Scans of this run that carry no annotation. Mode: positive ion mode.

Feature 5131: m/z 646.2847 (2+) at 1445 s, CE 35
437.170:37 547.021:55 560.144:56 575.487:36 581.866:52 614.562:45 628.223:100 630.262:73 742.576:37 749.501:69

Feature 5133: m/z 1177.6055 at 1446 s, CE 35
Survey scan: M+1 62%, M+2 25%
413.738:21 447.088:13 505.365:14 700.404:23 803.239:23 806.230:100 869.188:17 1015.379:24 1083.632:36 1133.260:67

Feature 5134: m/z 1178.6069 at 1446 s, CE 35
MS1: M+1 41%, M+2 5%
678.076:30 718.890:24 846.135:22 857.545:23 916.837:43 983.934:23 1097.592:43 1138.654:100 1141.965:22 1156.480:59

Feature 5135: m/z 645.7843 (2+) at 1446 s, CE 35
208.907:40 405.161:45 433.242:51 436.131:56 525.534:42 564.237:37 601.498:51 613.132:54 627.261:100 636.859:49

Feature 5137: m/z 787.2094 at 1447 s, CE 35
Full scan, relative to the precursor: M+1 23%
287.023:19 462.256:32 463.403:13 624.378:100 625.317:30 696.542:27 745.078:13 746.128:12 747.472:11 769.268:10

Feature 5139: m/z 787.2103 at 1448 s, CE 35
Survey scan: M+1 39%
338.975:20 449.012:8 462.361:27 624.469:100 625.433:28 731.247:7 745.508:7 768.489:12 770.338:7 775.989:8

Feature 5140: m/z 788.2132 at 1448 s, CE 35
287.170:36 288.295:31 387.147:24 625.369:100 626.409:60 697.028:22 699.093:35 751.301:38 769.325:54 770.273:42

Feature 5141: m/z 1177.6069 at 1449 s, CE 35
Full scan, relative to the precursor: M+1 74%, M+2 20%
575.206:24 578.350:40 578.991:66 743.620:30 983.762:22 1081.270:36 1106.400:36 1127.261:41 1144.658:100 1159.544:37

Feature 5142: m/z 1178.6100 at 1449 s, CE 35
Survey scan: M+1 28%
458.068:66 507.592:52 577.350:50 835.998:84 862.950:72 962.064:84 1063.850:89 1065.421:47 1076.356:61 1103.295:100

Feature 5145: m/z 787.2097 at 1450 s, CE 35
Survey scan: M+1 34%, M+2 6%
287.068:20 329.095:18 338.946:32 462.344:28 463.233:24 624.412:100 625.456:44 679.252:26 746.674:24 768.659:29

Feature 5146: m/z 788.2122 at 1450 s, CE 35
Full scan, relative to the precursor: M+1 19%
339.270:19 340.288:19 450.075:19 463.733:21 625.312:100 650.315:20 756.443:25 766.628:22 770.215:22 772.328:20

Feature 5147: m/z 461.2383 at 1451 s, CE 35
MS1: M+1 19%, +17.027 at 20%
177.192:57 195.078:35 213.177:67 230.955:8 248.839:17 424.997:6 429.916:11 442.321:16 443.057:100 444.935:11

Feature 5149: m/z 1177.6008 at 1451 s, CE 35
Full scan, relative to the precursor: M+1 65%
600.338:43 852.969:17 1035.283:100 1082.552:70 1083.465:13 1133.291:32 1144.786:9

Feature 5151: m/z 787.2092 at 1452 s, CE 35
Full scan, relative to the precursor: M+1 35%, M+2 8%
287.030:15 338.966:21 462.504:41 463.461:21 624.420:100 625.358:43 650.246:9 718.669:11 768.406:13 769.354:10

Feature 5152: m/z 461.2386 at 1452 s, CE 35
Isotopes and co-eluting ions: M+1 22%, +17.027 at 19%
195.002:63 213.144:100 231.163:15 249.025:31 406.872:7 425.187:13 429.881:10 442.124:5 442.899:94 445.073:7

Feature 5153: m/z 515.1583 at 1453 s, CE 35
267.185:8 309.126:4 411.110:3 429.139:19 471.139:100

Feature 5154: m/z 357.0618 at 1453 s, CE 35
325.026:10 339.081:100 340.998:15

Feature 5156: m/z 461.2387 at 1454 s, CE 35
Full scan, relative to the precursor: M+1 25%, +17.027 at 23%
177.156:85 195.082:65 213.119:100 230.947:4 249.043:40 407.127:8 425.219:8 442.047:13 443.017:68 445.093:4

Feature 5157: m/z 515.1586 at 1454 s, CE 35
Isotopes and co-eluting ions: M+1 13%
267.117:8 309.144:4 411.190:3 429.139:19 471.091:100

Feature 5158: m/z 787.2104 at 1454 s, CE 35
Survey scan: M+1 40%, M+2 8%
338.937:7 462.395:55 624.426:100 625.439:80 650.083:7 685.295:7 695.327:6 705.397:9 768.940:12 783.413:6

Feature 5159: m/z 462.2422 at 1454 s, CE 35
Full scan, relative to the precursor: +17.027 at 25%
213.224:3 214.190:2 407.104:3 416.061:2 429.188:15 430.982:26 435.068:2 443.844:100 445.858:18

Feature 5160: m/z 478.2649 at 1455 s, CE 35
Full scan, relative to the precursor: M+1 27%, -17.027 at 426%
194.905:23 386.759:24 390.151:36 416.654:25 432.055:31 434.256:25 442.781:24 446.207:31 460.140:100 460.941:53

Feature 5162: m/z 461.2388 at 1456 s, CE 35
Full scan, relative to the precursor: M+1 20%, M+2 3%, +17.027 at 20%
195.181:55 213.054:100 231.030:15 248.924:37 381.280:5 389.122:6 407.163:11 425.187:29 442.285:6 443.000:65

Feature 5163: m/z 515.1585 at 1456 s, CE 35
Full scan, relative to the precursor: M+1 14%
267.043:7 309.127:3 411.059:3 429.144:19 471.107:100

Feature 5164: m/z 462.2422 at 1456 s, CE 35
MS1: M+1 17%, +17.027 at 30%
212.998:2 429.436:9 431.012:19 443.894:100 445.865:9 446.995:3 456.185:2 460.044:2

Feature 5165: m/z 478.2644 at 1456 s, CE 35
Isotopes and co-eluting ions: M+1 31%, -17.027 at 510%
195.105:24 349.012:18 387.997:24 390.122:36 432.005:31 434.237:22 441.854:33 442.906:44 460.245:100 461.090:86

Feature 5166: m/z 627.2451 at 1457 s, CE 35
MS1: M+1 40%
382.247:13 396.355:21 413.286:39 414.321:47 415.246:11 416.165:12 465.103:12 585.779:19 608.325:100 609.344:70

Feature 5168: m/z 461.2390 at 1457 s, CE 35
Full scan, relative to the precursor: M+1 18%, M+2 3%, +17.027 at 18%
177.153:100 195.170:60 213.202:69 248.927:27 407.076:11 424.999:10 429.760:6 442.321:11 442.930:89 444.990:7

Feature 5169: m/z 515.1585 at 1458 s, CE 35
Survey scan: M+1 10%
267.186:9 309.160:4 411.081:3 429.151:22 471.094:100

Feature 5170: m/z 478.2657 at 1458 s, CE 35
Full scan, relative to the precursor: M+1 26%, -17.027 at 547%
230.152:37 388.102:33 424.721:24 433.920:21 438.053:20 442.237:21 443.093:49 460.202:86 460.948:100 462.785:27

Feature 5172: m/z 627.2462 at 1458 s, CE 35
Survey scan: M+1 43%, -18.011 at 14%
414.361:40 415.363:14 545.377:10 546.270:8 571.111:15 594.301:10 595.383:10 608.413:100 609.430:52 610.429:12

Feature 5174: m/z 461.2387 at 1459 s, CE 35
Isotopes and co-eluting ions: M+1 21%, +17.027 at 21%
177.207:58 195.107:30 213.189:41 248.908:18 399.126:4 425.017:8 427.960:4 429.997:9 442.876:100 445.052:14

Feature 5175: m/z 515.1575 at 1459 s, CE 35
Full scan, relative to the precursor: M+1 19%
267.218:12 309.073:3 327.100:2 411.152:2 429.169:25 471.130:100 497.054:2

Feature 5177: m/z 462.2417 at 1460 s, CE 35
178.188:4 214.072:3 296.011:3 414.941:5 418.118:3 429.071:7 431.095:17 443.904:100 445.975:15 452.840:3

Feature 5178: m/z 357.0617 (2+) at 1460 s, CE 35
325.048:11 339.074:100 340.983:13

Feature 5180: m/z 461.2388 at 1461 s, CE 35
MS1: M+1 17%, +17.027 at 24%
195.178:13 213.162:30 249.038:5 295.052:5 417.017:5 425.142:4 427.950:8 429.827:20 442.882:100 444.970:15

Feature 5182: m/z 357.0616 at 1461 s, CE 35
325.108:10 339.096:100 341.074:15

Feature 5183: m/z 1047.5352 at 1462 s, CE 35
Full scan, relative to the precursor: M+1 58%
397.351:56 415.233:100 433.268:17 577.294:17 679.104:29 723.444:15 739.586:16 740.926:15 867.165:35 884.603:72

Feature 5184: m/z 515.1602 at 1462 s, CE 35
265.161:3 267.108:17 309.136:3 327.075:3 411.250:2 429.103:54 471.073:100 497.188:4

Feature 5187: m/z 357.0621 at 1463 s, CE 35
325.012:10 339.103:100 341.042:15

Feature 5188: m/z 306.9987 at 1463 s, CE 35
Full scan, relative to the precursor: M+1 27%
130.125:2 261.050:5 265.934:100 282.880:2 283.705:5 288.232:4 289.227:5

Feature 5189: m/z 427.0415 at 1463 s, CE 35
265.076:5 278.114:17 308.229:4 341.072:4 382.158:4 383.019:9 395.169:20 409.087:9 410.875:100 411.942:15

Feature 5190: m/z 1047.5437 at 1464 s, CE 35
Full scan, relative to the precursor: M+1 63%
411.251:27 415.433:100 431.199:29 567.066:35 712.274:47 722.879:32 739.167:25 881.941:59 883.828:43 884.764:40

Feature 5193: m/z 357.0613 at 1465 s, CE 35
325.129:10 339.045:100 341.040:13

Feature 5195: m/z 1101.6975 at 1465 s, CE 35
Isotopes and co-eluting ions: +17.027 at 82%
485.268:20 486.192:15 647.298:30 648.264:26 665.252:83 666.261:100 1043.771:14 1044.487:18 1083.716:12 1084.634:32

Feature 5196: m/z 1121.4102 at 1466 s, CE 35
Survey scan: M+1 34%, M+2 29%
678.264:8 765.938:11 777.986:23 790.104:15 877.707:16 889.930:39 951.181:11 959.251:8 990.086:100 1089.245:9

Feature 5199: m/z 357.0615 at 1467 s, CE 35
325.003:11 339.057:100 341.027:15

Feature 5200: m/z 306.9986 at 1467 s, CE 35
261.034:6 265.859:100 278.918:3 280.074:2 283.001:3 283.771:3 288.196:2 289.094:5

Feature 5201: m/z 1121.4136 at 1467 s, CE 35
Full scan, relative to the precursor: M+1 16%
677.888:6 745.862:7 766.051:7 777.996:13 858.069:6 877.890:26 879.062:10 890.057:50 958.626:5 990.051:100

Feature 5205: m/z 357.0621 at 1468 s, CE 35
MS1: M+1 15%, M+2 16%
325.073:10 339.052:100 341.062:13

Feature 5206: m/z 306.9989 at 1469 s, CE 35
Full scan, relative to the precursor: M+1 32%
261.158:6 265.962:100 288.276:2 289.033:3

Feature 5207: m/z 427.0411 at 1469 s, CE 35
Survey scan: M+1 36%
278.166:20 340.988:5 360.967:5 365.984:4 367.230:4 383.121:4 395.000:12 409.449:9 410.956:100 412.123:11

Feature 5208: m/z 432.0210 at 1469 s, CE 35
387.211:7 396.371:6 399.002:47 400.052:10 413.102:51 414.378:32 415.082:100 416.066:17 416.936:6 423.861:8

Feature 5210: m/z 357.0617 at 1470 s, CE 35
325.106:11 339.057:100 341.075:15

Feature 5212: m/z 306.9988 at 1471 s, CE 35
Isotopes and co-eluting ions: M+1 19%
261.130:3 265.840:100

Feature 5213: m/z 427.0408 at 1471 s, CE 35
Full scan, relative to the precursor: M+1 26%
265.063:3 278.145:12 336.935:5 366.339:3 367.263:4 383.057:4 394.988:9 410.953:100 412.002:12 417.285:6

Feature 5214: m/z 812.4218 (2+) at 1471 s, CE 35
666.720:12 680.255:23 681.071:48 723.346:13 736.853:46 737.600:100 788.826:22 789.575:14 794.241:13 1166.572:17

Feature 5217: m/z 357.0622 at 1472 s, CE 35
325.073:11 339.092:100 341.005:15

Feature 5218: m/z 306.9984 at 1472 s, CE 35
130.087:2 261.128:8 262.997:3 265.890:100 275.726:5 280.069:2 283.214:4 288.357:4 289.269:4 292.306:3

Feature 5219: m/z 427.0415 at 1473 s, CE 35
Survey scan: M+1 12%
277.950:11 382.918:9 385.157:4 395.123:7 397.096:4 408.383:6 409.078:6 410.311:19 411.004:100 411.937:5

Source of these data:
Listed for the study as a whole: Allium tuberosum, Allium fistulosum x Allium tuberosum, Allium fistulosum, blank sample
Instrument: LTQ-FT (Thermo Fisher Scientific)
This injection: cultivar: Nakamidori; organism: Allium fistulosum x Allium tuberosum; tissue: leaf
Project: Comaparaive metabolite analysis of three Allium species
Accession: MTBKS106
